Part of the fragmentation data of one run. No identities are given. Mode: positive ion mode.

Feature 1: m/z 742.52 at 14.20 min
724.31 → 999
621.30 → 371
421.18 → 278
725.38 → 155
680.46 → 138
607.41 → 93
622.39 → 61
655.25 → 55
542.30 → 54
639.45 → 51
709.48 → 40

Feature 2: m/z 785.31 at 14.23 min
559.10 → 999
753.27 → 910
374.08 → 125

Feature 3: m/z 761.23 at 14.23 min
743.12 → 999
725.12 → 798
707.16 → 638
689.18 → 623
671.08 → 546
653.10 → 473
635.18 → 214
558.19 → 142
617.32 → 137
560.18 → 118
559.20 → 97
740.01 → 42

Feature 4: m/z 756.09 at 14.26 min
453.11 → 999
552.18 → 528
738.42 → 273
656.31 → 231
737.29 → 147
498.29 → 116
746.24 → 108
339.96 → 105
635.33 → 96
497.22 → 94
725.27 → 73
683.91 → 64
496.43 → 64
653.35 → 63

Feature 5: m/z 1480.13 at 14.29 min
758.37 → 999
759.44 → 573
760.46 → 274
1239.25 → 129
464.53 → 118
1460.44 → 107
1397.49 → 105
1461.08 → 102
1440.40 → 76
1369.49 → 53
1461.70 → 53
1222.72 → 45
905.00 → 44
1352.12 → 43

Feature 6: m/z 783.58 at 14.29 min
765.46 → 999
766.48 → 450
671.49 → 378
751.35 → 249
739.49 → 173
747.56 → 92
653.40 → 82
543.15 → 80
740.58 → 67
672.43 → 57

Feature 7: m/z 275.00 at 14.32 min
257.13 → 999
187.89 → 592
239.21 → 340
168.94 → 183
247.16 → 181
146.83 → 163
192.86 → 158
215.17 → 144
201.15 → 144
183.88 → 126
186.78 → 122
205.01 → 112
265.99 → 111
190.89 → 100

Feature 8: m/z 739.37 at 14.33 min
720.24 → 999
694.43 → 482
658.93 → 409
721.18 → 293
540.21 → 253
719.33 → 239
674.35 → 203
695.31 → 183
712.52 → 163
722.40 → 136
602.56 → 124
707.52 → 112
717.20 → 112
706.27 → 102

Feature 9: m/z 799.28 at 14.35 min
767.30 → 999
559.11 → 779
373.97 → 110

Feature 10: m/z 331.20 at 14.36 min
232.99 → 999
248.99 → 910
313.05 → 785
219.00 → 472
192.95 → 97
299.16 → 64
261.11 → 59
331.05 → 55
259.15 → 48
295.08 → 45
244.86 → 41

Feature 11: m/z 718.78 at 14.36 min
687.46 → 999
493.28 → 403
322.12 → 303
700.18 → 102
492.63 → 66
686.80 → 63

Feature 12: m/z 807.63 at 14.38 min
749.33 → 999
690.39 → 531
750.37 → 444
549.27 → 173
691.47 → 168
547.34 → 165
581.30 → 161
775.44 → 126
685.47 → 100
701.40 → 90
789.41 → 85
550.28 → 76
722.42 → 66
548.55 → 63

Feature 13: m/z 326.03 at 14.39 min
317.19 → 999
283.25 → 426
316.47 → 423
243.92 → 380
308.16 → 345
280.07 → 323
298.64 → 260
233.03 → 258
308.89 → 203
284.53 → 197
262.77 → 196
253.31 → 160
197.84 → 157
323.47 → 151

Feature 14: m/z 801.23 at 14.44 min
769.33 → 999
768.39 → 919
560.12 → 795
561.12 → 660
559.10 → 381
767.79 → 195
376.09 → 90
373.95 → 81
374.95 → 63

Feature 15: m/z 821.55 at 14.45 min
749.42 → 999
690.28 → 515
750.46 → 410
748.61 → 200
691.29 → 196
763.37 → 147
561.33 → 145
789.39 → 123
549.31 → 111
581.32 → 108
764.40 → 101
706.44 → 91
699.41 → 81
708.42 → 75

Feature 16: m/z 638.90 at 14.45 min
541.04 → 999
621.25 → 790
579.04 → 449
562.33 → 402
620.05 → 390
347.70 → 345
443.25 → 322
348.76 → 296
563.38 → 293
577.62 → 282
606.40 → 260
557.06 → 253
330.76 → 244
611.25 → 243

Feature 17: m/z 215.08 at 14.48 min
159.01 → 999
197.04 → 515
158.05 → 377
142.94 → 291
211.74 → 255
173.07 → 186
154.97 → 165
171.00 → 148
118.93 → 146
104.78 → 137
200.10 → 128
157.05 → 101
185.81 → 100
190.39 → 97

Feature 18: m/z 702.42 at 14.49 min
683.22 → 999
684.22 → 797
666.25 → 312
665.24 → 279
648.30 → 40

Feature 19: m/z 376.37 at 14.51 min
344.11 → 999
171.02 → 192
204.97 → 171
263.25 → 70
211.11 → 57
144.95 → 51
136.95 → 50
168.96 → 49
358.17 → 49
142.91 → 47
237.14 → 47
318.18 → 47
245.10 → 46
129.04 → 45

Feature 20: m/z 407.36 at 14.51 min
391.44 → 999
375.26 → 759
187.96 → 513
170.01 → 462
205.00 → 295
254.87 → 180
389.07 → 115
137.93 → 98
390.45 → 97
398.08 → 85
186.00 → 59
189.14 → 59
305.29 → 54
226.68 → 42

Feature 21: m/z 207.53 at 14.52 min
188.98 → 999
190.14 → 534
202.94 → 491
145.24 → 365
180.04 → 324
134.98 → 296
137.08 → 268
147.82 → 267
122.54 → 263
178.74 → 251
193.10 → 243
151.06 → 242
160.93 → 211
191.93 → 192

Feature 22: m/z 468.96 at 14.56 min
459.40 → 999
451.18 → 929
369.04 → 705
327.09 → 544
353.19 → 533
450.18 → 532
408.93 → 421
366.78 → 342
437.93 → 329
350.67 → 314
419.99 → 303
469.21 → 294
335.03 → 270
435.89 → 259

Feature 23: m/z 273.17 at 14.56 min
255.10 → 999
237.06 → 551
213.10 → 280
227.10 → 268
171.09 → 216
144.90 → 184
159.05 → 183
185.04 → 163
198.95 → 139
211.18 → 128
195.09 → 123
173.06 → 109
130.90 → 104
156.95 → 103

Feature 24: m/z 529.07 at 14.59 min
511.20 → 999
510.32 → 744
482.96 → 561
514.90 → 468
520.06 → 363
400.16 → 268
409.43 → 258
288.32 → 230
231.32 → 225
368.37 → 222
471.18 → 209
460.53 → 204
425.41 → 194
492.89 → 184

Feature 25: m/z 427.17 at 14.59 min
306.18 → 999
409.24 → 183
308.06 → 163
381.06 → 143
367.33 → 128
366.20 → 68
383.10 → 67
307.08 → 63
408.57 → 53
264.16 → 50

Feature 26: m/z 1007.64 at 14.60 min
963.32 → 999
989.26 → 779
876.21 → 747
964.38 → 415
832.25 → 323
990.32 → 299
877.33 → 282
919.36 → 258
894.30 → 253
920.29 → 219
945.35 → 185
737.38 → 150
703.33 → 125
685.26 → 111

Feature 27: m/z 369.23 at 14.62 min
331.12 → 999
219.09 → 107
333.05 → 102
311.17 → 53

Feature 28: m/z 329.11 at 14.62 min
311.06 → 999
273.12 → 946
291.12 → 442
293.10 → 337
252.96 → 192
296.94 → 173
250.69 → 158
319.93 → 158
234.68 → 152
237.18 → 151
255.02 → 134
171.16 → 126
204.93 → 113
265.71 → 107

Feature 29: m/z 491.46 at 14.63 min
391.09 → 999
373.08 → 402
257.03 → 348
357.09 → 172
473.10 → 149
392.15 → 132
375.20 → 92
157.02 → 76
374.22 → 66
321.12 → 55
474.12 → 42

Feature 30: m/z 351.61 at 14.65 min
333.01 → 999
295.69 → 571
221.05 → 478
234.90 → 358
335.08 → 326
193.10 → 267
342.20 → 201
315.35 → 200
282.28 → 200
269.14 → 199
305.13 → 194
231.18 → 184
339.51 → 168
195.12 → 166

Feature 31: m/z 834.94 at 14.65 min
763.33 → 999
704.33 → 330
816.23 → 328
581.28 → 242
549.49 → 199
803.55 → 183
817.31 → 167
749.56 → 154
599.26 → 140
547.16 → 100
798.05 → 88
774.30 → 73
713.39 → 70
790.27 → 66

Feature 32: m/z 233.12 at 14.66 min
215.04 → 999
217.16 → 705
205.31 → 217
174.97 → 200
119.03 → 186
187.03 → 165
173.08 → 139
197.01 → 134
147.33 → 122
171.37 → 108
116.89 → 90
217.97 → 85
120.96 → 74
129.10 → 65

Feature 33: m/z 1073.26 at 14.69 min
1029.22 → 999
1055.23 → 799
1054.18 → 509
1028.27 → 460
942.19 → 401
956.17 → 280
985.26 → 246
941.06 → 218
1011.37 → 186
960.18 → 170
1030.21 → 157
984.25 → 142
1010.36 → 120
959.38 → 115

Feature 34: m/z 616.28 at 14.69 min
599.27 → 999
581.30 → 476
598.11 → 245
563.30 → 93
311.05 → 52

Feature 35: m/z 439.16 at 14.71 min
420.98 → 999
197.01 → 140
220.98 → 133
319.28 → 58

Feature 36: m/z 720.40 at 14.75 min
702.21 → 999
599.25 → 274
581.18 → 178
687.42 → 166
493.15 → 118
688.51 → 80
322.05 → 60
598.63 → 41
563.29 → 40

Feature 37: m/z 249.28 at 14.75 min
231.14 → 999
213.11 → 579
134.99 → 498
189.15 → 344
146.92 → 332
203.18 → 288
120.82 → 233
207.19 → 203
156.93 → 158
193.13 → 150
132.92 → 119
187.15 → 101
160.85 → 100
167.05 → 91

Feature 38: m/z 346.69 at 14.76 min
329.15 → 999
328.30 → 669
346.86 → 321
242.27 → 190
181.03 → 153
317.50 → 146
125.91 → 146
315.19 → 130
156.85 → 124
297.11 → 118
213.06 → 110
185.02 → 105
304.23 → 105
292.49 → 102

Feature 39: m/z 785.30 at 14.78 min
753.30 → 999
559.20 → 859
374.01 → 136
670.24 → 46
766.33 → 40

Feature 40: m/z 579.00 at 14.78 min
561.15 → 999
353.13 → 588
261.08 → 339
560.38 → 171
243.06 → 144
543.09 → 104
459.29 → 73
335.17 → 66
525.19 → 66
507.02 → 57
559.28 → 57
524.58 → 56
377.00 → 44
570.78 → 42

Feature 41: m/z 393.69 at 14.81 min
377.26 → 999
361.39 → 802
187.98 → 543
170.01 → 411
204.90 → 334
226.90 → 160
384.26 → 116
189.11 → 88
378.29 → 88
137.88 → 80
198.82 → 62
291.10 → 45

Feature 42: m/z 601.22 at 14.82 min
583.08 → 999
375.20 → 417
582.46 → 108
341.12 → 63

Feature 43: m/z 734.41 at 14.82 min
701.41 → 999
507.13 → 662
716.19 → 533
702.44 → 402
322.18 → 356
508.14 → 152
493.22 → 82
323.25 → 57
683.14 → 49

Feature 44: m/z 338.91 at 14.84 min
321.10 → 999
218.94 → 619
236.80 → 391
320.23 → 244
221.50 → 244
281.22 → 142
310.92 → 111
222.35 → 100
322.28 → 92
329.58 → 89
240.25 → 88
279.19 → 83
305.78 → 82
253.77 → 78

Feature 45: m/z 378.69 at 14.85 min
205.00 → 999
369.44 → 857
276.74 → 802
361.12 → 599
316.85 → 367
360.11 → 366
188.16 → 186
175.09 → 175
361.73 → 145
282.38 → 144
342.93 → 142
278.73 → 142
356.62 → 138
130.99 → 136

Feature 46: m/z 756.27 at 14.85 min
621.36 → 999
622.40 → 340
697.38 → 295
738.34 → 268
698.44 → 153
638.32 → 123
635.39 → 110
589.50 → 101
737.28 → 91
623.42 → 81
452.21 → 81
724.37 → 64
639.40 → 63
435.23 → 56

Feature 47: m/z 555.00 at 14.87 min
536.25 → 999
345.47 → 954
493.91 → 899
537.24 → 774
329.16 → 717
328.35 → 353
282.98 → 322
344.51 → 306
494.86 → 294
254.98 → 293
343.89 → 293
346.57 → 286
523.36 → 280
518.81 → 278

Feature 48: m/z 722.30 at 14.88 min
703.24 → 999
600.23 → 441
582.19 → 215
704.29 → 199
678.38 → 140
599.16 → 97
581.20 → 69
583.32 → 52
677.65 → 45

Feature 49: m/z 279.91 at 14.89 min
205.96 → 999
198.19 → 936
268.01 → 711
262.16 → 438
205.05 → 313
143.95 → 296
233.60 → 253
122.78 → 208
270.89 → 172
234.24 → 168
217.80 → 163
263.21 → 156
279.99 → 146
264.06 → 139

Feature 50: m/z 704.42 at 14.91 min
685.28 → 999
667.29 → 341
686.23 → 268
668.32 → 119

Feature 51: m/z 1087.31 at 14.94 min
1069.22 → 999
1043.34 → 889
956.14 → 724
1042.53 → 711
1068.21 → 550
955.19 → 448
999.26 → 350
912.28 → 252
998.23 → 228
974.18 → 217
685.24 → 186
703.32 → 180
1044.27 → 175
1025.27 → 172

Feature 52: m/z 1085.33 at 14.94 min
1041.27 → 999
1067.21 → 870
954.12 → 759
997.23 → 368
1042.33 → 261
972.18 → 254
910.14 → 238
1068.34 → 207
1023.27 → 195
955.23 → 179
703.31 → 166
732.12 → 149
685.35 → 141
1040.66 → 107

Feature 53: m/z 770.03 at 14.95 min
751.12 → 999
738.85 → 663
737.15 → 454
740.15 → 438
714.97 → 430
551.48 → 364
732.80 → 329
563.71 → 313
751.78 → 257
601.21 → 251
499.24 → 247
635.09 → 246
577.06 → 222
688.55 → 219

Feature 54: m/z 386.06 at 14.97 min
283.55 → 999
204.92 → 401
187.98 → 92

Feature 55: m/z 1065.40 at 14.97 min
1047.37 → 999
655.18 → 769
724.70 → 691
1045.81 → 474
723.95 → 474
756.38 → 409
822.25 → 395
930.51 → 382
540.54 → 378
625.99 → 305
1048.39 → 297
992.73 → 256
984.00 → 256
1046.50 → 240

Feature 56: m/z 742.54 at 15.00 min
621.33 → 999
421.21 → 931
639.44 → 314
622.32 → 275
542.26 → 190
724.34 → 165
422.21 → 151
593.40 → 116
380.25 → 112
640.52 → 89
524.26 → 75
594.52 → 48
377.39 → 45
725.54 → 44

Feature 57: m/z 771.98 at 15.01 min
552.42 → 999
739.29 → 835
567.31 → 747
566.21 → 354
753.38 → 230
559.20 → 214
454.23 → 196
545.09 → 186
341.23 → 184
340.25 → 140
453.16 → 121
740.25 → 102
671.27 → 100
544.40 → 93

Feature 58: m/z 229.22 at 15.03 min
211.04 → 999
150.89 → 654
194.16 → 526
169.04 → 505
159.09 → 336
129.98 → 329
201.15 → 308
87.62 → 252
212.04 → 199
176.22 → 180
107.73 → 178
104.96 → 165
171.86 → 147
172.99 → 143

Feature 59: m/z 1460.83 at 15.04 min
740.30 → 999
758.33 → 560
540.19 → 128
759.23 → 85
558.13 → 75
1360.48 → 69
1241.51 → 49
1255.32 → 47
816.28 → 47
861.35 → 46

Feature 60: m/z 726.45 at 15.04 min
681.45 → 999
682.40 → 300
680.74 → 102
638.34 → 43

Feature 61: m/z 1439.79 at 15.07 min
1057.32 → 999
822.14 → 390
1421.29 → 370
1378.99 → 348
1268.01 → 327
1197.11 → 294
1407.58 → 285
1420.25 → 196
719.08 → 132
764.28 → 113

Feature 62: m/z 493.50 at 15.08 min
393.17 → 999
359.15 → 339
394.15 → 148
475.15 → 136
259.03 → 83
333.23 → 75
360.10 → 52
476.20 → 44

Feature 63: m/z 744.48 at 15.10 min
622.31 → 999
422.21 → 602
421.25 → 521
621.28 → 270
640.45 → 262
623.30 → 209
725.27 → 149
543.22 → 115
594.43 → 84
639.52 → 82
423.25 → 77
525.16 → 73
381.17 → 72
641.50 → 62

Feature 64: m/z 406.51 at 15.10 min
350.24 → 999
362.23 → 543
351.27 → 174
363.33 → 153
155.08 → 75
389.26 → 57

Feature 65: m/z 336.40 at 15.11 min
159.01 → 999
318.09 → 774
192.96 → 670
220.97 → 570
186.96 → 537
204.94 → 345
144.92 → 235
118.95 → 200
238.96 → 172
168.96 → 149
130.85 → 138
133.02 → 130
178.96 → 126
116.82 → 125

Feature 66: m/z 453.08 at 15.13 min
340.09 → 999
221.18 → 477
196.12 → 232
435.00 → 175
420.18 → 164
319.01 → 158
421.22 → 138
226.92 → 78
417.04 → 62
443.41 → 58
280.32 → 44
409.44 → 44
438.19 → 44
337.18 → 42

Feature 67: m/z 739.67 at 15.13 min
720.10 → 999
599.22 → 416
721.20 → 272
581.14 → 133
702.06 → 123
540.30 → 84
600.21 → 74
656.93 → 69
558.20 → 45

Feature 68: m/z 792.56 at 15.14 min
734.42 → 999
735.41 → 562
566.34 → 484
675.40 → 439
676.33 → 209
707.42 → 194
733.69 → 173
567.32 → 142
560.39 → 133
453.21 → 111
693.37 → 100
691.49 → 74
708.49 → 66
749.16 → 50

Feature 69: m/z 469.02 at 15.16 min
451.37 → 999
450.07 → 828
436.90 → 758
469.20 → 416
408.16 → 377
433.14 → 334
349.25 → 304
437.55 → 295
377.92 → 279
322.16 → 266
432.30 → 259
329.05 → 233
441.61 → 225
459.85 → 217

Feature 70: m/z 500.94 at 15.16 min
481.12 → 999
468.16 → 306
462.98 → 243
386.11 → 215
469.23 → 203
419.29 → 176
273.21 → 170
306.78 → 150
394.98 → 148
288.43 → 148
482.98 → 146
371.53 → 131
491.35 → 130
439.43 → 120

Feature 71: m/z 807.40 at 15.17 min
749.35 → 999
690.32 → 539
750.39 → 412
691.47 → 211
547.40 → 180
549.32 → 172
775.46 → 134
581.25 → 133
748.61 → 110
701.33 → 104
685.43 → 91
550.32 → 78
722.52 → 65
708.46 → 53

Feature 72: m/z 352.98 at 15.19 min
320.22 → 999
269.97 → 620
261.63 → 619
335.14 → 610
255.19 → 518
318.22 → 466
282.46 → 359
334.21 → 328
295.83 → 326
255.82 → 309
330.26 → 292
317.26 → 289
275.24 → 281
292.58 → 267

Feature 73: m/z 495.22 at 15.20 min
284.57 → 999
302.16 → 565
462.98 → 244
283.91 → 161
270.28 → 87
394.16 → 84
252.61 → 79
300.54 → 46

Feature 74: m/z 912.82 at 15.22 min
894.15 → 999
751.70 → 708
892.17 → 537
893.31 → 513
875.67 → 510
895.22 → 472
859.06 → 339
868.47 → 308
711.22 → 298
877.08 → 289
446.79 → 284
551.89 → 280
867.31 → 275
890.78 → 246

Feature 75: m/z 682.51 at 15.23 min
664.24 → 999
601.02 → 440
646.25 → 317
602.10 → 192
541.16 → 45

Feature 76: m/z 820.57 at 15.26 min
749.46 → 999
803.42 → 899
690.33 → 415
802.17 → 294
581.34 → 269
549.35 → 208
763.41 → 147
704.45 → 135
789.27 → 134
762.59 → 74
801.26 → 73
708.46 → 71
736.65 → 69
473.25 → 66

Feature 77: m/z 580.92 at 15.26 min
563.12 → 999
562.27 → 566
355.03 → 276
368.12 → 266
549.41 → 262
361.47 → 249
368.82 → 176
263.06 → 166
369.76 → 159
354.31 → 151
571.82 → 145
492.59 → 128
548.50 → 116
408.92 → 98

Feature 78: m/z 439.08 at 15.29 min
221.05 → 999
197.04 → 791
421.24 → 519
319.08 → 450
420.37 → 255
342.08 → 215
407.28 → 147
388.68 → 137
403.07 → 136
380.94 → 131
406.36 → 125
367.20 → 121
324.17 → 105
426.58 → 103

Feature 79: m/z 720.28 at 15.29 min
599.18 → 999
581.34 → 658
702.08 → 452
563.20 → 158
684.20 → 79
580.73 → 46

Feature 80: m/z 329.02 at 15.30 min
257.16 → 999
301.01 → 861
250.92 → 515
275.18 → 449
311.19 → 397
252.87 → 384
229.07 → 377
175.11 → 274
284.08 → 264
260.25 → 262
326.61 → 248
293.17 → 227
223.08 → 222
320.21 → 205

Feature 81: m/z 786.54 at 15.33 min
559.08 → 999
753.31 → 620
754.36 → 544
560.19 → 383
373.97 → 171
767.83 → 82
768.57 → 73
609.51 → 59
658.31 → 43

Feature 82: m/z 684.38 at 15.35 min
665.22 → 999
666.27 → 893
648.34 → 344
647.25 → 252
602.07 → 68

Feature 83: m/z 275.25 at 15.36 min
257.08 → 999
239.13 → 407
172.96 → 209
229.04 → 191
215.15 → 168
183.09 → 147
186.97 → 143
219.15 → 129
175.00 → 94
168.99 → 91
204.99 → 85
201.14 → 84
147.02 → 79
160.93 → 77

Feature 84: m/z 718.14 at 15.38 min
671.36 → 999
555.27 → 940
699.28 → 307
700.24 → 208
576.36 → 189
681.26 → 167
302.09 → 138
687.26 → 113
507.23 → 95
698.57 → 83
701.60 → 80
463.24 → 80
412.18 → 69
708.80 → 54

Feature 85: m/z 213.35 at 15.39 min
180.94 → 999
170.95 → 167
210.52 → 151
156.94 → 119
194.92 → 106
185.10 → 99
157.87 → 56
198.15 → 50
163.00 → 47
172.02 → 46
209.81 → 43
177.01 → 41

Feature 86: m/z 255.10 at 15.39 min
188.00 → 999
237.34 → 849
199.09 → 799
213.14 → 714
211.07 → 599
196.95 → 520
185.13 → 409
171.03 → 382
233.32 → 336
240.15 → 261
255.00 → 256
195.15 → 253
227.11 → 199
226.05 → 193

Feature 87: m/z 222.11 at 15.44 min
94.90 → 999
148.92 → 764
108.93 → 535
204.35 → 490
205.16 → 447
134.93 → 435
202.25 → 396
123.00 → 240
120.86 → 224
188.24 → 205
165.82 → 156
132.91 → 132
107.08 → 122
161.10 → 116

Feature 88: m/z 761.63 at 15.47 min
729.30 → 999
535.11 → 818
683.55 → 391
684.74 → 286
364.26 → 236
743.29 → 220
624.73 → 107
742.25 → 102
563.85 → 94
623.76 → 94
730.45 → 88
606.57 → 87
564.80 → 81
363.61 → 58

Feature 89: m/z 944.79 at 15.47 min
926.27 → 999
900.29 → 336
884.15 → 246
626.05 → 241
625.34 → 200
869.09 → 197
828.80 → 194
782.31 → 178
768.56 → 171
908.38 → 165
683.85 → 148
775.08 → 136
912.26 → 133
809.39 → 132

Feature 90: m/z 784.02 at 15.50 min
607.37 → 999
723.47 → 282
608.39 → 240
764.91 → 120
724.42 → 88
408.57 → 75
490.90 → 73
576.30 → 55
765.68 → 51
438.37 → 51
330.13 → 46
766.68 → 41

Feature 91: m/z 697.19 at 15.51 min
422.94 → 999
553.92 → 922
261.83 → 200
617.06 → 178
440.95 → 169
572.06 → 76
524.15 → 66
678.24 → 40

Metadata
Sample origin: Hyalidium penicilliforme
Instrument: LTQ Advantage Max spectrometer
Sample: method: LTQ Advantage Max
Dataset: Cyanobacteria, Hyalidium penicilliforme
MassIVE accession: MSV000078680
